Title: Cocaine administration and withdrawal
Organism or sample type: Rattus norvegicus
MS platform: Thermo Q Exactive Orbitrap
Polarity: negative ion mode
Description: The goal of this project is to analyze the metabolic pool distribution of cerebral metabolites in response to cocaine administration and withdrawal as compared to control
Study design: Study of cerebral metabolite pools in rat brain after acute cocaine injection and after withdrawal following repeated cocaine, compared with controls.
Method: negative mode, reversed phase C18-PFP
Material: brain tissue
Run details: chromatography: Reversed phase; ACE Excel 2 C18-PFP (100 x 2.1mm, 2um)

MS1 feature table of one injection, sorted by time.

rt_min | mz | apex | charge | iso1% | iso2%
5.65 | 900.1 | 1.3e4 | - | - | -
5.65 | 408.3 | 1.3e4 | - | - | -
5.65 | 353.8 | 1.2e4 | - | - | -
5.65 | 498.4 | 1.1e4 | - | - | -
5.65 | 754.6 | 9.1e3 | - | - | -
5.65 | 169.1 | 9.0e3 | - | - | -
5.65 | 441.5 | 8.3e3 | - | - | -
5.65 | 794.2 | 6.6e3 | - | - | -
5.66 | 957.2 | 5.3e4 | - | - | -
5.66 | 502.4 | 4.5e4 | 1 | 24 | -
5.66 | 899.5 | 3.3e4 | - | - | -
5.66 | 766.2 | 2.6e4 | - | - | -
5.66 | 699.9 | 2.1e4 | - | - | -
5.66 | 668.4 | 1.7e4 | - | - | -
5.66 | 341.3 | 1.0e4 | - | - | -
5.66 | 982.5 | 9.4e3 | - | - | -
5.66 | 597.3 | 9.0e3 | - | - | -
5.66 | 628.5 | 8.9e3 | - | - | -
5.66 | 922.8 | 8.8e3 | - | - | -
5.66 | 747.9 | 8.8e3 | - | - | -
5.66 | 205.1 | 8.8e3 | - | - | -
5.66 | 242.3 | 8.3e3 | - | - | -
5.66 | 564.5 | 7.6e3 | - | - | -
5.66 | 672.6 | 7.2e3 | - | - | -
5.66 | 898.4 | 7.1e3 | - | - | -
5.66 | 886.7 | 6.2e3 | - | - | -
5.66 | 583.9 | 4.3e4 | 1 | 47 | -
5.66 | 660.7 | 3.1e4 | - | - | -
5.66 | 544.0 | 3.1e4 | - | - | -
5.66 | 271.3 | 3.0e4 | - | - | -
5.66 | 560.6 | 2.8e4 | - | - | -
5.66 | 394.1 | 1.9e4 | - | - | -
5.66 | 377.2 | 1.8e4 | - | - | -
5.66 | 731.6 | 1.2e4 | - | - | -
5.66 | 682.5 | 1.2e4 | - | - | -
5.66 | 639.5 | 8.0e3 | - | - | -
5.66 | 823.6 | 7.6e3 | - | - | -
5.66 | 482.5 | 7.4e3 | - | - | -
5.67 | 561.7 | 4.9e4 | - | - | -
5.67 | 258.2 | 4.4e4 | - | - | -
5.67 | 280.4 | 3.7e4 | - | - | -
5.67 | 979.3 | 3.1e4 | 1 | 81 | -
5.67 | 932.0 | 2.7e4 | - | - | -
5.67 | 993.2 | 2.6e4 | 1 | 74 | -
5.67 | 959.2 | 2.2e4 | - | - | -
5.67 | 508.5 | 2.1e4 | - | - | -
5.67 | 543.5 | 1.9e4 | - | - | -
5.67 | 410.3 | 1.4e4 | - | - | -
5.67 | 475.3 | 1.2e4 | - | - | -
5.67 | 847.6 | 1.1e4 | - | - | -
5.67 | 934.5 | 1.1e4 | - | - | -
5.67 | 912.7 | 9.6e3 | - | - | -
5.67 | 681.6 | 7.7e3 | - | - | -
5.67 | 953.5 | 7.5e3 | - | - | -
5.68 | 662.3 | 4.7e4 | - | - | -
5.68 | 971.2 | 3.6e4 | 1 | 40 | -
5.68 | 992.8 | 2.3e4 | 1 | 82 | -
5.68 | 932.5 | 1.8e4 | - | - | -
5.68 | 804.0 | 1.4e4 | - | - | -
5.68 | 791.7 | 1.3e4 | - | - | -
5.68 | 632.5 | 1.1e4 | - | - | -
5.68 | 357.3 | 1.1e4 | - | - | -
5.68 | 592.6 | 1.0e4 | - | - | -
5.68 | 917.6 | 9.4e3 | - | - | -
5.68 | 670.9 | 8.6e3 | - | - | -
5.68 | 316.3 | 8.5e3 | - | - | -
5.68 | 650.6 | 7.8e3 | - | - | -
5.68 | 975.2 | 7.5e3 | - | - | -
5.68 | 462.5 | 6.6e3 | - | - | -
5.68 | 541.0 | 5.8e3 | - | - | -
5.68 | 638.6 | 5.7e3 | - | - | -
5.68 | 350.3 | 5.7e3 | - | - | -
5.68 | 536.0 | 4.8e4 | 1 | 33 | -
5.68 | 905.2 | 3.7e4 | - | - | -
5.68 | 528.3 | 2.0e4 | - | - | -
5.68 | 513.0 | 1.8e4 | - | - | -
5.68 | 824.2 | 1.2e4 | - | - | -
5.68 | 907.2 | 1.2e4 | - | - | -
5.68 | 640.1 | 1.0e4 | - | - | -
5.68 | 379.3 | 1.0e4 | - | - | -
5.68 | 947.8 | 7.5e3 | - | - | -
5.68 | 708.7 | 6.8e3 | - | - | -
5.68 | 625.4 | 5.9e3 | - | - | -
5.69 | 407.3 | 4.3e4 | - | - | -
5.69 | 637.1 | 4.1e4 | - | - | -
5.69 | 945.3 | 4.1e4 | - | - | -
5.69 | 254.4 | 2.9e4 | - | - | -
5.69 | 967.2 | 2.9e4 | - | - | -
5.69 | 528.1 | 2.7e4 | - | - | -
5.69 | 931.2 | 1.9e4 | - | - | -
5.69 | 995.4 | 1.3e4 | - | - | -
5.69 | 411.1 | 1.3e4 | - | - | -
5.69 | 736.5 | 1.3e4 | - | - | -
5.69 | 530.3 | 1.1e4 | - | - | -
5.69 | 927.5 | 1.1e4 | - | - | -
5.69 | 977.6 | 8.2e3 | - | - | -
5.69 | 158.2 | 6.0e3 | - | - | -
5.70 | 327.2 | 5.3e4 | - | - | -
5.70 | 637.9 | 3.3e4 | - | - | -
5.70 | 334.5 | 2.9e4 | - | - | -
5.70 | 558.2 | 1.7e4 | - | - | -
5.70 | 699.4 | 1.3e4 | - | - | -
5.70 | 882.8 | 9.0e3 | - | - | -
5.70 | 845.5 | 7.8e3 | - | - | -
5.70 | 859.5 | 7.7e3 | - | - | -
5.70 | 578.6 | 6.8e3 | - | - | -
5.70 | 652.6 | 6.7e3 | - | - | -
5.70 | 601.5 | 6.6e3 | - | - | -
5.70 | 792.5 | 6.4e3 | - | - | -
5.70 | 510.6 | 6.0e3 | - | - | -
5.70 | 686.6 | 3.7e4 | - | - | -
5.70 | 843.2 | 2.7e4 | - | - | -
5.70 | 776.7 | 2.1e4 | - | - | -
5.70 | 867.3 | 1.4e4 | - | - | -
5.70 | 830.1 | 1.0e4 | - | - | -
5.70 | 523.4 | 1.0e4 | 1 | 40 | -
5.70 | 551.4 | 9.1e3 | - | - | -
5.70 | 921.2 | 8.9e3 | - | - | -
5.70 | 644.8 | 8.6e3 | - | - | -
5.70 | 788.4 | 8.4e3 | - | - | -
5.70 | 529.5 | 8.3e3 | - | - | -
5.70 | 358.2 | 5.6e3 | - | - | -
5.71 | 807.3 | 4.1e4 | - | - | -
5.71 | 899.5 | 3.8e4 | 1 | 74 | -
5.71 | 837.5 | 3.1e4 | 1 | 39 | -
5.71 | 857.2 | 2.6e4 | - | - | -
5.71 | 449.5 | 2.1e4 | - | - | -
5.71 | 492.4 | 1.6e4 | - | - | -
5.71 | 964.6 | 1.5e4 | - | - | -
5.71 | 701.5 | 1.5e4 | - | - | -
5.71 | 816.2 | 1.3e4 | - | - | -
5.71 | 668.6 | 1.2e4 | - | - | -
5.71 | 549.9 | 1.1e4 | - | - | -
5.71 | 821.8 | 9.7e3 | - | - | -
5.71 | 877.6 | 9.7e3 | - | - | -
5.71 | 854.3 | 9.3e3 | - | - | -
5.71 | 805.7 | 8.6e3 | - | - | -
5.71 | 693.0 | 8.4e3 | - | - | -
5.71 | 678.6 | 7.4e3 | - | - | -
5.71 | 742.8 | 7.2e3 | - | - | -
5.71 | 713.4 | 6.4e3 | - | - | -
5.71 | 893.6 | 6.2e3 | - | - | -
5.71 | 952.6 | 5.8e3 | - | - | -
5.72 | 542.1 | 2.0e4 | - | - | -
5.72 | 902.6 | 1.9e4 | 1 | 74 | -
5.72 | 252.4 | 1.8e4 | - | - | -
5.72 | 688.6 | 1.6e4 | - | - | -
5.72 | 522.2 | 1.3e4 | - | - | -
5.72 | 878.8 | 1.3e4 | - | - | -
5.72 | 584.1 | 1.3e4 | - | - | -
5.72 | 369.2 | 1.2e4 | - | - | -
5.72 | 769.7 | 1.1e4 | - | - | -
5.72 | 550.4 | 1.1e4 | - | - | -
5.72 | 938.4 | 1.0e4 | - | - | -
5.72 | 744.2 | 9.9e3 | - | - | -
5.72 | 711.5 | 9.9e3 | - | - | -
5.72 | 919.0 | 9.6e3 | - | - | -
5.72 | 914.5 | 8.8e3 | - | - | -
5.72 | 998.7 | 7.7e3 | - | - | -
5.72 | 723.9 | 6.9e3 | - | - | -
5.72 | 707.2 | 6.9e3 | - | - | -
5.72 | 611.0 | 6.4e3 | - | - | -
5.72 | 869.1 | 6.2e3 | - | - | -
5.72 | 916.2 | 5.6e3 | - | - | -
5.72 | 245.2 | 4.4e4 | 1 | 18 | -
5.72 | 566.7 | 1.6e4 | - | - | -
5.72 | 997.3 | 1.5e4 | - | - | -
5.72 | 973.2 | 1.0e4 | - | - | -
5.72 | 677.4 | 9.0e3 | - | - | -
5.72 | 520.5 | 6.9e3 | - | - | -
5.72 | 585.9 | 6.9e3 | - | - | -
5.72 | 882.4 | 6.7e3 | - | - | -
5.73 | 536.3 | 2.7e4 | - | - | -
5.73 | 501.4 | 1.9e4 | - | - | -
5.73 | 545.1 | 1.4e4 | - | - | -
5.73 | 500.3 | 1.4e4 | - | - | -
5.73 | 667.7 | 1.2e4 | - | - | -
5.73 | 306.5 | 1.1e4 | - | - | -
5.73 | 802.5 | 1.0e4 | - | - | -
5.73 | 972.5 | 9.9e3 | - | - | -
5.73 | 519.5 | 9.9e3 | - | - | -
5.73 | 577.1 | 9.2e3 | - | - | -
5.73 | 934.1 | 9.1e3 | - | - | -
5.73 | 610.2 | 8.1e3 | - | - | -
5.73 | 370.2 | 6.4e3 | - | - | -
5.73 | 494.5 | 5.7e3 | - | - | -
5.74 | 628.1 | 2.0e4 | - | - | -
5.74 | 641.9 | 1.7e4 | - | - | -
5.74 | 904.7 | 1.4e4 | - | - | -
5.74 | 411.4 | 1.3e4 | - | - | -
5.74 | 87.0 | 1.1e4 | - | - | -
5.74 | 955.4 | 9.8e3 | - | - | -
5.74 | 841.0 | 9.5e3 | - | - | -
5.74 | 814.2 | 8.9e3 | - | - | -
5.74 | 885.7 | 7.9e3 | - | - | -
5.74 | 975.6 | 6.8e3 | - | - | -
5.74 | 418.6 | 3.8e4 | - | - | -
5.74 | 575.4 | 3.8e4 | - | - | -
5.74 | 674.7 | 3.4e4 | - | - | -
5.74 | 447.5 | 2.8e4 | - | - | -
